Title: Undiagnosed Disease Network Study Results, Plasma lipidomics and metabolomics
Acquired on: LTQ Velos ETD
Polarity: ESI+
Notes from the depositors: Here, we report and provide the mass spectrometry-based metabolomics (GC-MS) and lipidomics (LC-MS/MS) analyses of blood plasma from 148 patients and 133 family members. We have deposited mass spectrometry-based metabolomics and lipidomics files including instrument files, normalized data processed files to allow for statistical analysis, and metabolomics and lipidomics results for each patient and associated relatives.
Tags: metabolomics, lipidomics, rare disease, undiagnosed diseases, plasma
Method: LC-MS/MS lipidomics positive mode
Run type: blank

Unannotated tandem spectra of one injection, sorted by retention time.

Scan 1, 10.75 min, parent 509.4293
(123.0131,59), (154.0931,384), (154.9784,10), (356.2447,999), (357.2365,52), (423.7318,23), (424.8150,15), (438.5175,11), (449.3684,16), (478.3418,270), (491.3876,45), (500.3929,26)

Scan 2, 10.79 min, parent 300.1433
(81.0311,126), (93.0342,112), (106.0435,146), (164.9404,161), (184.9864,166), (198.1128,406), (199.2228,999), (200.1016,371), (212.1967,151), (240.0598,632), (240.8904,428), (241.9564,161), (242.9327,313), (244.1057,294), (245.0243,437), (257.9592,158), (258.8651,311), (268.0911,502), (283.2115,733)

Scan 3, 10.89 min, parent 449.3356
(109.0424,61), (132.9977,203), (185.0276,80), (227.2162,130), (239.1822,97), (283.9494,125), (285.0673,219), (300.1085,46), (308.6711,101), (315.1541,106), (323.2931,102), (329.9609,56), (333.1497,68), (339.0215,62), (351.2661,71), (363.9669,160), (365.0560,341), (367.0159,201), (371.3141,128), (373.1828,50), (383.8520,180), (386.7885,107), (389.1843,670), (389.9471,273), (391.0070,656), (405.0006,266), (407.4245,62), (411.1490,56), (413.2257,235), (413.8992,100), (420.0613,95), (431.4610,999), (432.3515,213), (438.3565,357), (440.8292,203), (449.3311,738)

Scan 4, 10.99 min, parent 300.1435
(70.9367,159), (106.9278,206), (188.1974,57), (189.9952,256), (198.0267,241), (212.2627,89), (214.9402,139), (226.1010,75), (242.0658,334), (256.1361,141), (265.0303,377), (272.0883,82), (282.3022,999), (283.2363,525)

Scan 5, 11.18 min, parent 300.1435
(59.0225,56), (171.1340,85), (185.1111,66), (200.1558,145), (214.9132,246), (216.0037,67), (220.2634,67), (224.1453,46), (225.1824,115), (241.1132,262), (242.1019,393), (245.0901,146), (253.1756,112), (254.1049,192), (255.2340,135), (258.9311,50), (264.1568,46), (268.3069,64), (282.0498,89), (283.1609,999)

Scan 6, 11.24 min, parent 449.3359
(128.9193,170), (168.8378,31), (218.1255,76), (221.0935,102), (235.2832,57), (239.0791,122), (265.2821,131), (271.2628,122), (275.2946,63), (284.8948,40), (305.3500,62), (306.9200,60), (308.8837,122), (310.0143,76), (311.0904,200), (330.8947,170), (338.1725,114), (346.6790,127), (349.1869,160), (356.1867,46), (363.9520,336), (364.9442,122), (366.9499,262), (371.1906,142), (379.2556,76), (388.2769,60), (389.4162,156), (390.9513,783), (397.7731,34), (403.3988,29), (409.1154,132), (413.2958,212), (422.4129,145), (431.4797,999), (432.3454,140)

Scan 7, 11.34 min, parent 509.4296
(123.1176,46), (154.0099,275), (356.1982,999), (357.2077,52), (423.7623,22), (449.0828,21), (478.2847,277), (479.2911,19), (491.1836,22), (492.3238,18)

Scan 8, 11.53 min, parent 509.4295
(123.1283,23), (154.1553,337), (309.3117,10), (345.3295,10), (356.2983,999), (357.3470,49), (369.2579,16), (393.1261,14), (438.4742,10), (449.3453,17), (451.2473,29), (478.3864,391), (479.4228,32), (490.6749,17), (491.5418,37), (492.4558,21)

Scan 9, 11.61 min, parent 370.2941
(81.1145,97), (95.0810,37), (98.0349,70), (107.1289,17), (123.0099,999), (134.9798,58), (136.1827,24), (147.0987,42), (149.1530,77), (154.0794,490), (161.1379,46), (171.8536,19), (175.0278,44), (176.0787,19), (177.1800,15), (179.1844,17), (188.8461,24), (199.0886,387), (203.1871,55), (206.2315,23), (215.2036,37), (217.0940,92), (218.1019,29), (234.1717,15), (243.2679,56), (244.2528,24), (257.2191,18), (259.1916,22), (273.3362,23), (285.1197,37), (287.3123,18), (288.3311,22), (311.1069,78), (339.1715,87), (351.7659,31), (352.3759,25)

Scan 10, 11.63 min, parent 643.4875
(164.8367,92), (177.2001,119), (190.0006,185), (266.3038,150), (283.3010,69), (342.2647,81), (343.2857,155), (365.8833,330), (371.2573,94), (386.3152,168), (404.8054,71), (416.3705,123), (429.3029,191), (467.2462,76), (491.3164,110), (507.8216,103), (511.0397,62), (513.2209,62), (515.1086,166), (526.9613,63), (528.0901,102), (543.3967,96), (557.4622,380), (558.9979,203), (561.3235,174), (567.6300,174), (580.5150,159), (583.2783,425), (585.7891,280), (596.5234,124), (599.9305,139), (607.2037,88), (608.5638,190), (625.4138,942), (626.3753,999), (628.3704,162)

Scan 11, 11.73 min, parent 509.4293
(123.0136,32), (154.0516,320), (355.0674,13), (356.1751,999), (357.2813,67), (392.9194,26), (423.7772,15), (424.8290,21), (448.7607,18), (451.0191,10), (478.3011,337), (479.3047,49), (491.4514,38), (492.3425,18)

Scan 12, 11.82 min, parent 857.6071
(253.1571,581), (302.1762,166), (327.0815,350), (486.9058,167), (524.9646,107), (601.5426,81), (619.5309,103), (643.2888,87), (693.5761,204), (699.6323,87), (709.6816,88), (720.7814,447), (721.6896,270), (736.8956,296), (741.0032,452), (757.0303,149), (771.8178,832), (772.8284,234), (774.9070,324), (775.8072,646), (780.2805,133), (789.7694,259), (795.4018,157), (797.2988,999), (797.9541,120), (799.0471,486), (800.2507,444), (813.5945,635), (819.4095,203), (821.1383,136), (826.3468,358), (830.5089,152), (832.2213,493), (839.5895,272), (840.2396,406), (849.1807,272)

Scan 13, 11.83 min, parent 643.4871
(100.0873,661), (123.1557,852), (167.9592,766), (206.8139,999), (241.1623,730), (283.1898,787), (382.1859,800), (382.7940,664), (442.3216,727), (460.0936,828), (623.8297,764), (625.9766,970)

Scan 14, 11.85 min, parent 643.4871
(215.1779,148), (250.7652,90), (294.9187,68), (303.3184,97), (358.1581,238), (365.1870,56), (413.2592,90), (429.3962,389), (440.3849,55), (457.1888,68), (472.0083,78), (473.4162,95), (475.2639,143), (487.2604,102), (495.0274,148), (523.4866,91), (530.0236,57), (551.5156,101), (557.6292,404), (558.7401,492), (561.4528,122), (581.3899,71), (582.5240,85), (583.4215,86), (584.1094,88), (585.2719,999), (590.0769,183), (591.3480,63), (595.5984,78), (599.7319,101), (605.3495,66), (607.1281,68), (615.6055,286), (625.3988,247), (626.3618,727), (634.7736,157)

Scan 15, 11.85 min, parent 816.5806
(101.0593,120), (111.0437,287), (129.0543,241), (147.0648,32), (179.1065,24), (197.1169,101), (215.1272,613), (233.1379,11), (283.1896,35), (301.1995,10), (325.1646,10), (327.2520,999), (343.1746,18), (411.2372,21), (429.2473,275), (539.2829,11), (541.3716,191), (557.2938,27), (669.4187,13)

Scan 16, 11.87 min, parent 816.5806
(215.0528,24), (327.2025,327), (343.1427,13), (429.1611,62), (455.2246,16), (539.3719,12), (541.3040,533), (557.1714,318), (558.7010,11), (559.3552,44), (651.3358,58), (667.9601,14), (669.2936,278), (687.2947,151), (797.6395,22), (799.3935,999)

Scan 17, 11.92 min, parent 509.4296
(123.0552,26), (154.0828,339), (155.0442,10), (237.1215,14), (238.1509,11), (356.2252,999), (357.3113,36), (424.0002,18), (424.8859,23), (426.9370,14), (449.1249,26), (450.7654,23), (460.2203,50), (478.3511,318), (479.4064,17), (491.0876,15), (492.2172,15)

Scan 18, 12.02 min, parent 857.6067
(230.8205,171), (285.2448,97), (327.1935,158), (426.3264,84), (513.4601,102), (541.5385,191), (559.3558,253), (617.4197,164), (625.3630,210), (643.9377,163), (684.0228,75), (721.8069,169), (724.1782,108), (734.6784,76), (738.7891,93), (740.7664,106), (742.0574,412), (748.4436,162), (754.5358,225), (770.9290,151), (772.1328,999), (773.0106,636), (774.9979,69), (776.3528,115), (795.1273,423), (795.9883,125), (797.4841,670), (798.9575,136), (800.1873,540), (813.1118,263), (813.9630,124), (816.0353,124), (821.4531,130), (823.4102,102), (839.2214,152), (840.5288,257)

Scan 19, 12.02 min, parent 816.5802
(101.0593,111), (111.0437,247), (129.0544,230), (147.0648,32), (179.1062,20), (197.1169,91), (215.1273,586), (283.1896,31), (301.1993,14), (327.2521,999), (343.1746,22), (411.2368,15), (429.2473,273), (541.3719,215), (557.2956,33), (669.4186,14)

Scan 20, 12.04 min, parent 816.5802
(215.1549,26), (327.2292,367), (343.1241,12), (429.2258,77), (455.2168,15), (539.2405,11), (541.3397,609), (557.2688,352), (559.3605,60), (650.7539,15), (651.4534,64), (667.6951,16), (669.2897,300), (687.3491,171), (798.5964,192), (799.5063,999)

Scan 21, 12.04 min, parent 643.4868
(111.0438,528), (114.9621,225), (131.0135,177), (193.2444,212), (215.1267,999), (329.7030,216), (429.2506,263), (626.3611,290)

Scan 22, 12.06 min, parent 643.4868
(215.1410,709), (215.9790,59), (235.1989,58), (250.1287,102), (341.1732,73), (355.1378,96), (365.9543,84), (370.2487,106), (423.2245,67), (429.2396,999), (451.1965,92), (473.7324,119), (476.9070,90), (488.2197,73), (492.4387,67), (503.7040,61), (519.1414,185), (525.2119,140), (526.9182,142), (549.5089,63), (557.1738,272), (558.1554,62), (558.9918,347), (560.7143,53), (561.4282,57), (563.3908,94), (569.4381,72), (581.8317,67), (584.7708,202), (585.4930,164), (599.0359,195), (601.0222,156), (608.1744,129), (611.3799,59), (625.5804,596), (626.7376,327)

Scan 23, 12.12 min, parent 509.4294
(123.0540,37), (154.0369,343), (338.2952,16), (356.1958,999), (357.1444,40), (368.8916,15), (424.4395,16), (427.0146,19), (438.3257,12), (449.0789,19), (450.1151,17), (450.9270,22), (451.9115,12), (460.1007,12), (478.3108,321), (479.3385,24), (491.4613,20), (492.3140,22)

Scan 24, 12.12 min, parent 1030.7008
(101.0593,145), (111.0437,377), (129.0543,291), (147.0648,52), (179.1062,65), (197.1169,197), (215.1273,962), (233.1375,16), (265.1786,10), (283.1895,81), (301.1990,24), (307.1538,11), (325.1641,21), (327.2521,999), (343.1736,36), (411.2368,60), (429.2473,545), (539.2830,40), (541.3716,330), (557.2947,66), (625.3577,10), (643.3680,83), (669.4179,25), (753.4083,11), (755.4938,71), (771.4166,13)

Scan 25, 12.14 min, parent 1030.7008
(215.0310,25), (327.2362,342), (343.1164,19), (411.3372,15), (429.2322,236), (455.3198,12), (473.3313,13), (539.1983,20), (540.5148,25), (541.3419,713), (541.9725,18), (557.2318,265), (559.4083,31), (625.4669,13), (643.3525,158), (651.3443,41), (669.3857,112), (687.3442,13), (753.3526,49), (755.4717,999), (771.3623,604), (773.4098,84), (864.7941,41), (865.5864,212), (882.2795,20), (883.4664,446), (901.4894,65), (1011.7938,11), (1012.9427,109), (1013.6208,356)

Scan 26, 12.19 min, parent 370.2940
(79.1019,29), (95.1153,34), (98.1160,86), (123.0198,999), (133.0138,15), (135.0322,36), (147.1376,63), (152.2014,18), (154.1198,423), (161.0227,43), (163.1093,14), (176.1785,23), (177.0189,18), (189.1957,25), (198.0855,22), (199.1358,268), (203.1176,17), (204.1370,24), (215.2404,32), (217.0958,131), (230.0476,25), (233.2008,28), (235.0697,16), (243.2599,71), (247.2007,29), (258.2182,50), (260.2477,27), (273.2583,17), (274.2976,32), (284.8890,15), (285.8594,20), (288.3529,31), (301.7009,17), (314.2681,39), (339.2457,86), (352.2483,40)

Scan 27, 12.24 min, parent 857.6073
(215.1059,64), (221.1084,55), (307.1478,136), (320.2674,91), (387.1042,167), (429.2470,267), (529.2053,79), (557.3843,87), (628.3607,131), (643.2339,165), (654.9363,138), (658.0621,79), (663.6831,67), (701.2859,116), (737.6674,165), (739.7458,105), (742.3773,361), (770.4999,239), (772.1325,971), (772.8401,852), (775.1265,301), (775.7668,419), (797.9087,231), (799.3657,999), (800.0332,213), (810.3323,93), (813.5397,173), (819.5124,54), (837.2875,122), (838.5801,106), (840.4211,226)

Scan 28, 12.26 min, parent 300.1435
(107.9412,91), (180.9944,112), (182.1042,414), (185.8129,106), (187.1224,126), (196.0399,98), (199.1483,162), (200.2177,158), (213.8879,178), (215.0327,683), (241.1109,139), (255.9511,172), (259.0209,601), (269.8612,122), (275.9412,345), (282.2448,680), (283.2687,999)

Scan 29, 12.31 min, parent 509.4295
(122.9818,35), (154.0647,342), (318.1021,12), (338.2369,19), (356.2486,999), (357.2878,61), (369.2152,10), (423.7637,27), (424.7564,15), (426.9663,21), (438.3668,13), (449.1323,30), (450.8574,27), (452.2109,12), (478.3887,270), (479.4263,24), (490.8752,17), (491.7883,23)

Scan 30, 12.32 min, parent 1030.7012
(101.0592,139), (111.0436,346), (129.0543,273), (147.0649,47), (179.1062,50), (197.1167,156), (215.1272,872), (233.1380,16), (283.1897,64), (301.1993,24), (325.1642,15), (327.2519,999), (343.1733,33), (411.2362,66), (429.2471,500), (497.3010,13), (539.2827,30), (541.3716,298), (557.2951,53), (643.3658,78), (669.4174,23), (755.4916,86)

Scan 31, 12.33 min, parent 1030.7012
(215.1029,28), (327.1269,376), (343.0499,19), (411.1259,16), (429.1429,230), (455.1876,22), (539.2049,19), (541.2473,719), (541.8779,15), (557.2089,257), (559.2585,25), (625.3515,16), (643.2461,177), (651.4035,26), (669.1597,94), (687.2891,13), (753.4072,37), (755.3631,999), (771.2504,550), (773.3676,88), (865.2778,193), (865.9616,17), (882.0051,16), (883.3842,512), (900.7711,14), (901.4348,51), (1013.3867,459)

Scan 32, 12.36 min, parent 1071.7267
(481.4922,63), (557.2192,116), (755.6329,175), (842.3148,180), (883.5309,147), (923.6161,96), (938.2498,173), (955.4325,100), (969.8577,257), (982.9454,71), (986.5300,999), (987.2844,136), (989.8052,47), (990.5102,54), (1003.9560,41), (1007.1989,69), (1009.9805,124), (1011.6315,185), (1013.1970,130), (1022.2812,153), (1027.9495,255), (1033.6470,48), (1036.2849,58), (1049.3940,345), (1050.1057,337)

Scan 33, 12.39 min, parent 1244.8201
(101.0593,164), (111.0437,416), (129.0544,274), (147.0650,46), (149.9109,10), (151.1120,13), (179.1065,87), (197.1169,206), (215.1273,999), (221.0807,22), (233.1404,14), (246.1917,11), (265.1801,12), (283.1897,106), (301.2013,22), (307.1537,13), (325.1628,32), (327.2521,824), (343.1744,54), (393.2267,14), (411.2376,91), (429.2474,645), (458.6835,11), (497.3112,16), (539.2838,55), (541.3716,280), (550.1823,11), (557.2959,101), (625.3549,22), (643.3668,129), (653.1055,10), (669.4221,27), (753.4047,24), (755.4914,109), (771.4194,19), (969.6185,21)

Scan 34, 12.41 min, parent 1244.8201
(327.2095,249), (343.2111,17), (411.3068,14), (429.2221,209), (539.3314,17), (541.3943,495), (557.2275,168), (625.3875,26), (643.3421,282), (669.3926,47), (753.4264,54), (755.4797,828), (771.4122,423), (773.5255,26), (839.5266,17), (857.4548,207), (864.5949,10), (865.4971,96), (882.8918,22), (883.6246,175), (901.5970,18), (967.4930,58), (969.5690,999), (970.2277,16), (985.4854,410), (986.3027,10), (987.6943,25), (1079.6066,270), (1096.9586,40), (1097.6453,444), (1115.5615,37), (1226.5516,37), (1227.6328,251)

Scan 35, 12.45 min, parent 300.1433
(101.1169,795), (106.1215,156), (164.1802,337), (168.0995,199), (177.0417,78), (198.9378,523), (204.1894,130), (215.0150,363), (240.9437,394), (242.2185,999), (244.2115,99), (246.1197,230), (264.2703,303)

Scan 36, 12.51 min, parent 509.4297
(123.1067,26), (154.0426,312), (345.1055,11), (356.1849,999), (357.1801,59), (426.6591,25), (450.4708,20), (478.2975,281), (479.3516,13), (491.2349,36), (492.3692,33)

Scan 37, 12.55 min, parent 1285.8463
(327.2438,54), (410.9436,106), (559.2904,262), (625.2604,116), (656.6159,123), (755.3817,194), (771.5336,282), (997.2881,437), (1015.2513,554), (1020.4229,109), (1025.5408,255), (1047.5575,294), (1079.5223,197), (1085.0829,139), (1089.8417,375), (1127.3442,214), (1142.6724,155), (1170.1041,165), (1183.0156,144), (1186.6908,200), (1191.3492,298), (1200.5820,728), (1201.5394,121), (1203.3936,243), (1209.6277,205), (1228.2570,308), (1233.1243,276), (1241.9590,999), (1248.3406,238)

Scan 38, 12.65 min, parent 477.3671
(109.0357,81), (119.0984,70), (123.0646,87), (175.0586,63), (209.1208,55), (224.9929,157), (307.1304,153), (324.2328,195), (335.3493,88), (337.0575,74), (340.7528,84), (344.0400,61), (348.9182,93), (356.1637,118), (360.9232,208), (361.8411,70), (391.8298,178), (392.8293,238), (395.0897,512), (396.0677,152), (399.4355,55), (403.8634,57), (417.0663,612), (418.4140,320), (419.0762,223), (419.7956,106), (421.2816,68), (432.6581,88), (440.9653,91), (442.0482,251), (447.2707,66), (451.7790,131), (456.9036,69), (459.2685,643), (460.2099,999), (468.8573,267)

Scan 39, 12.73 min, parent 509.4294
(123.0840,36), (154.1374,238), (356.2405,999), (357.2568,50), (369.2282,13), (392.9344,19), (449.1421,18), (450.8082,15), (478.4202,247), (479.4988,21), (491.3307,34), (492.4571,47)

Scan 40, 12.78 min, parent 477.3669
(128.9344,49), (132.0845,46), (154.0774,96), (164.8064,45), (254.8744,63), (292.3363,105), (299.2333,43), (305.1594,106), (307.1957,53), (313.2796,82), (315.1140,68), (331.9213,73), (335.9161,62), (356.9972,140), (360.0687,85), (361.1455,142), (362.2158,47), (363.2789,69), (365.7902,41), (390.4097,99), (391.9118,217), (392.9341,365), (394.9851,257), (410.9803,58), (417.2310,141), (418.6829,290), (419.3372,263), (422.3460,77), (433.0786,79), (434.0255,69), (436.4821,58), (441.3248,189), (448.7419,52), (459.3385,576), (460.3285,999), (468.9392,54)
